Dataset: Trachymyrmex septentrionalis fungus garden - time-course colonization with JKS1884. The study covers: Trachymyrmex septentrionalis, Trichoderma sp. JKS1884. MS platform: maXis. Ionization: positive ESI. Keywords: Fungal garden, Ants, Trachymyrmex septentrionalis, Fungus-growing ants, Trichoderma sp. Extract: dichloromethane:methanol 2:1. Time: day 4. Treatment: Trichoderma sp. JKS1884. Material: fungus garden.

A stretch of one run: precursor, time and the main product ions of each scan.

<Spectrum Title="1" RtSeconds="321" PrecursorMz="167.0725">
<m_z>167.0725 151.0777 150.0649 149.0610 140.0464 139.0428 124.0339 123.0849 123.0484 122.0369 121.1010 121.0333 115.0586 112.0529 111.0491 105.0760 96.0593 95.0543</m_z>
<I>179 1143 196 1116 210 619 131 164 2949 1656 126 9999 140 144 976 479 696 5156</I>
</Spectrum>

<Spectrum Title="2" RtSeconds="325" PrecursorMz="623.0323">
<m_z>623.0314 558.0171 541.0078 540.0059 477.9889 475.9919 457.9827 455.9878 415.9711 413.9746 393.9694 353.9543 351.9599 331.9512 290.9267 289.9435 287.9487 269.9367</m_z>
<I>9999 3069 1239 9361 3953 2444 588 1808 1513 1486 2459 442 991 917 558 590 466 502</I>
</Spectrum>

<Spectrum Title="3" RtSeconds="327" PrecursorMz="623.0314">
<m_z>623.0323 558.0168 541.0084 540.0059 478.9842 477.9884 475.9924 457.9823 455.9871 415.9712 413.9775 393.9693 353.9553 351.9592 333.9500 331.9526 289.9420 287.9485</m_z>
<I>9735 3431 1004 9999 443 4006 2177 579 1913 1471 1382 2277 508 835 439 1281 539 438</I>
</Spectrum>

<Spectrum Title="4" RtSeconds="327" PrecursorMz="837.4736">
<m_z>509.3131 471.2730 470.2653 469.2678 384.2108 370.2020 369.2113 356.2275 343.1643 284.1625 272.1326 271.1297 257.1196 235.0863 219.1069 185.0955 142.0879 102.0610</m_z>
<I>1218 933 1442 3842 6415 1520 2668 777 760 2176 1261 9999 1908 889 820 1269 1744 760</I>
</Spectrum>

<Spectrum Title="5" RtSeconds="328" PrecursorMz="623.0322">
<m_z>623.0323 558.0174 541.0094 540.0058 478.9873 477.9893 475.9944 457.9809 455.9879 415.9722 413.9757 395.9661 393.9706 353.9537 351.9600 331.9519 289.9433 287.9452</m_z>
<I>9408 3565 1077 9999 480 3936 2310 790 2046 1644 1440 454 2107 520 935 1337 708 468</I>
</Spectrum>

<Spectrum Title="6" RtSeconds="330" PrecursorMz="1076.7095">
<m_z>568.3538 567.3509 483.2960 482.2953 409.2828 384.2285 383.2296 319.3036 318.2977 270.1401 257.1239 242.1522 240.0978 226.1207 217.1342 211.1546 183.1535 101.0773</m_z>
<I>3547 9999 1788 7553 915 924 4895 897 3772 2494 1608 1073 1328 1277 975 920 915 1533</I>
</Spectrum>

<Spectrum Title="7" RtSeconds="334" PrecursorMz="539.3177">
<m_z>536.6147 481.2322 357.1994 355.2002 324.2287 270.1430 257.1094 256.1282 243.1528 243.1230 242.1159 214.1546 214.1200 211.1401 197.1300 183.1479 114.0604 101.0771</m_z>
<I>1067 953 840 3054 1478 2406 805 2861 875 2126 9999 796 1391 1268 1102 918 1260 2624</I>
</Spectrum>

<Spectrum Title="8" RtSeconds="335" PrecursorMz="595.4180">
<m_z>396.2623 395.2613 340.2173 324.2277 311.2105 310.2112 271.1335 270.1475 256.1313 215.1782 211.1457 201.1605 199.1532 198.1317 197.1316 169.1357 142.0902 128.0759</m_z>
<I>933 2883 1449 1910 1957 9496 973 836 1865 841 1682 3891 796 1003 9999 5566 1176 1120</I>
</Spectrum>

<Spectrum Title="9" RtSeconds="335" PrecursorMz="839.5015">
<m_z>781.4185 696.3701 626.3346 625.3315 613.4117 612.4042 540.2730 509.3001 469.2668 412.2169 384.2094 381.2472 370.2136 327.1650 296.1957 271.1300 257.1240 232.1660</m_z>
<I>3979 3127 3581 6796 3664 9330 3425 2563 5283 9867 3481 9999 2324 4682 6069 2795 2158 2225</I>
</Spectrum>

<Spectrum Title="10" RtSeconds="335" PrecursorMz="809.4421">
<m_z>455.2481 442.2348 441.2307 437.1882 370.1969 369.2099 357.1864 356.1807 355.1978 349.2392 328.1881 284.1587 270.1419 268.1661 258.1151 257.1139 242.1152 229.1215</m_z>
<I>1223 1154 5190 726 3188 2159 1297 9999 737 685 1909 1406 760 1354 2195 8510 1103 703</I>
</Spectrum>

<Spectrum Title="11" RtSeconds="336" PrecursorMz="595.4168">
<m_z>409.2706 395.2649 367.2700 324.2285 311.2157 310.2107 270.1458 256.1291 215.1784 211.1439 201.1617 198.1322 197.1301 183.1511 170.1322 169.1363 104.1122 101.0789</m_z>
<I>619 3520 981 3535 2298 9999 2783 880 2058 4123 3071 1520 8163 1691 906 3759 640 613</I>
</Spectrum>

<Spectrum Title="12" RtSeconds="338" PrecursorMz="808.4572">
<m_z>454.2713 442.2524 441.2491 440.2485 370.2024 369.2116 357.1827 356.1991 355.1969 327.1992 285.1508 284.1580 258.1406 257.1292 256.1305 184.0741 128.0732 101.0785</m_z>
<I>404 513 1159 4980 537 634 423 2301 9799 835 411 457 409 1650 9999 639 1422 801</I>
</Spectrum>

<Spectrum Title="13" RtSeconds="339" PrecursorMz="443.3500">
<m_z>443.3503 425.3397 400.3376 399.3253 381.3069 315.2311 287.1996 285.1829 269.1903 191.1076 185.1321 175.1139 173.0987 159.1207 149.1319 147.1177 133.1053 107.0895</m_z>
<I>3227 2741 2868 9023 2932 2447 5463 4902 3029 2905 3115 9999 3811 2617 2842 3037 4689 2827</I>
</Spectrum>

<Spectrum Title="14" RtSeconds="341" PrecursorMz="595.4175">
<m_z>410.2827 409.2798 395.2631 325.2317 324.2267 311.2157 310.2140 270.1512 269.1893 255.1674 242.1167 215.1794 212.1456 211.1460 201.1656 197.1314 187.1503 183.1514</m_z>
<I>891 1944 492 790 6616 667 1677 654 562 689 522 698 909 9999 558 1119 1799 4121</I>
</Spectrum>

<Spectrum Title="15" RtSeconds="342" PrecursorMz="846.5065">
<m_z>781.4219 697.3842 696.3682 627.4255 626.4228 626.3319 625.3323 612.4056 540.2732 509.3055 442.2622 426.2393 413.2206 412.2180 381.2497 327.1619 296.1956 256.1294</m_z>
<I>3632 1567 2673 4626 9232 2239 5790 3371 2614 1922 1787 2688 3942 9999 5717 5400 3903 2146</I>
</Spectrum>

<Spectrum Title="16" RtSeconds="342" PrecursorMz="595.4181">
<m_z>593.8507 593.3520 409.2702 396.2698 395.2638 325.2285 324.2307 311.2129 310.2112 212.1469 211.1445 202.1655 201.1604 198.1345 197.1285 187.1429 183.1499 169.1350</m_z>
<I>590 686 551 895 2846 974 2130 1422 9999 590 3452 678 2326 1133 9262 606 1745 3232</I>
</Spectrum>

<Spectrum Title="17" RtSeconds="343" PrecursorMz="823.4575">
<m_z>469.2640 456.2457 455.2505 384.2045 371.2012 370.1972 369.2118 355.1943 343.2063 342.2023 337.2682 284.1571 272.1295 271.1283 268.1665 258.1218 257.1132 142.0880</m_z>
<I>771 1456 5302 906 1804 9999 2394 570 586 1310 954 1175 1365 8217 661 621 2810 621</I>
</Spectrum>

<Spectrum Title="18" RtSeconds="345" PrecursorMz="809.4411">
<m_z>443.2365 442.2375 441.2345 370.2200 369.2127 358.1856 357.1824 356.1806 329.1875 328.1847 284.1593 266.1511 258.1159 257.1135 229.1200 185.0925 128.0737 102.0598</m_z>
<I>344 1224 4938 339 1925 253 1909 9999 249 1185 1546 621 1263 9804 264 327 427 449</I>
</Spectrum>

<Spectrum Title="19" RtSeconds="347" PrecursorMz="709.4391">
<m_z>456.2516 455.2482 441.2330 409.2801 395.2631 371.1956 370.1978 369.2132 357.1844 356.1807 342.2035 324.2262 310.2115 284.1603 258.1145 257.1129 201.1608 128.0736</m_z>
<I>1083 3603 2505 2398 2885 1299 5991 5673 1047 4587 870 1367 2688 2467 1348 9999 3239 773</I>
</Spectrum>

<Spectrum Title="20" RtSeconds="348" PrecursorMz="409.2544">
<m_z>409.2586 369.2823 368.2854 322.1735 321.1686 283.1478 282.1409 281.1358 280.1653 269.1370 226.1140 225.1126 223.1376 211.0938 183.0633 169.0491 156.0421 106.0807</m_z>
<I>524 324 332 322 936 290 1089 9999 732 555 392 309 361 327 456 1335 472 306</I>
</Spectrum>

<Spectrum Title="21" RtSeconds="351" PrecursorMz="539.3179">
<m_z>537.6171 536.6113 483.2497 383.2279 355.1967 270.1465 257.1314 256.1298 255.1454 228.1341 214.1623 200.1395 197.1309 197.0877 128.0728 104.1121 101.0747 100.0813</m_z>
<I>520 1451 4721 671 3501 997 2793 9999 556 798 617 538 550 586 2201 1427 1959 1240</I>
</Spectrum>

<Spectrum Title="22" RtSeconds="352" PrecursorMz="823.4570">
<m_z>456.2514 455.2484 384.2135 372.2034 371.1989 370.1964 369.2114 356.1802 342.2018 314.1682 284.1605 272.1331 271.1290 266.1490 257.1118 256.1285 142.0901 102.0593</m_z>
<I>1535 4780 269 331 1443 8793 1730 327 1246 313 1628 1289 9999 292 596 288 976 290</I>
</Spectrum>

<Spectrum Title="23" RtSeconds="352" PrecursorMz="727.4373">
<m_z>632.4185 631.4146 617.4030 469.2648 456.2508 455.2480 409.2806 384.2111 371.1997 370.1966 369.2133 356.1798 342.2038 272.1314 271.1288 257.1120 201.1601 142.0893</m_z>
<I>2372 6240 1047 1821 2324 9106 737 2189 2003 9999 1950 752 1075 1484 8959 1616 4824 1002</I>
</Spectrum>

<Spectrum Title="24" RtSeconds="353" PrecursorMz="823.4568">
<m_z>456.2495 455.2495 371.2005 370.1960 369.2132 356.1805 342.2018 314.1682 284.1603 272.1314 271.1287 266.1487 258.1174 257.1132 185.0932 142.0900 128.0746 102.0592</m_z>
<I>1142 4892 2071 9999 1772 340 1224 334 1501 921 6777 467 669 5195 320 839 352 460</I>
</Spectrum>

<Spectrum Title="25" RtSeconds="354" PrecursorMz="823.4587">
<m_z>457.2549 456.2526 455.2492 454.2660 372.2039 371.1995 370.1965 369.2119 343.2045 342.2013 284.1600 271.1367 270.1448 266.1499 258.1163 257.1134 185.0934 128.0739</m_z>
<I>259 1522 6323 1222 296 2120 9999 3357 312 1693 1395 493 1914 425 997 9091 336 536</I>
</Spectrum>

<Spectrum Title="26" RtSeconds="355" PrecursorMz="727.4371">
<m_z>645.4299 632.4184 631.4140 456.2522 455.2492 441.2343 409.2807 371.2003 370.1965 369.2117 356.1798 342.2017 284.1615 270.1452 258.1169 257.1134 215.1767 201.1608</m_z>
<I>965 2345 6708 2355 9760 1586 958 2130 9999 2309 1722 1490 618 1041 1150 8637 1001 3415</I>
</Spectrum>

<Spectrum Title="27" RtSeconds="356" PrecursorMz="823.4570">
<m_z>457.2554 456.2513 455.2490 454.2651 372.2015 371.1997 370.1964 369.2121 343.2042 342.2012 284.1600 270.1443 266.1505 258.1156 257.1132 185.0928 128.0741 102.0600</m_z>
<I>226 1299 6196 269 242 1911 9584 2112 376 1841 1492 659 382 1167 9999 323 784 348</I>
</Spectrum>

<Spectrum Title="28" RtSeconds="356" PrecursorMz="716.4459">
<m_z>692.4342 456.2522 455.2486 410.2837 409.2797 395.2638 371.1999 370.1973 369.2122 356.1810 342.2015 324.2277 284.1606 258.1171 257.1137 211.1453 201.1612 128.0745</m_z>
<I>1372 2026 8168 1351 5380 786 1940 9999 6069 807 1683 3361 2507 1279 9462 1039 2322 801</I>
</Spectrum>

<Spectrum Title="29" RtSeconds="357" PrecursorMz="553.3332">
<m_z>468.2799 449.1954 371.1973 370.2197 369.2103 327.2041 271.1508 270.1452 257.1164 256.1303 229.1374 228.1354 211.1093 200.1351 142.0883 128.0733 114.0945 101.0762</m_z>
<I>627 541 364 825 2192 1045 671 9999 724 1532 360 1198 504 517 1889 364 751 1763</I>
</Spectrum>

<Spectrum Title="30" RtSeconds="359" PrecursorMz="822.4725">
<m_z>456.2603 455.2498 454.2643 384.2105 371.2107 370.2044 369.2124 342.2058 341.2145 327.1992 284.1602 271.1304 266.1524 258.1189 257.1142 256.1298 228.1338 128.0738</m_z>
<I>487 1791 5170 576 534 3181 8808 318 691 305 674 623 259 312 2549 9999 250 713</I>
</Spectrum>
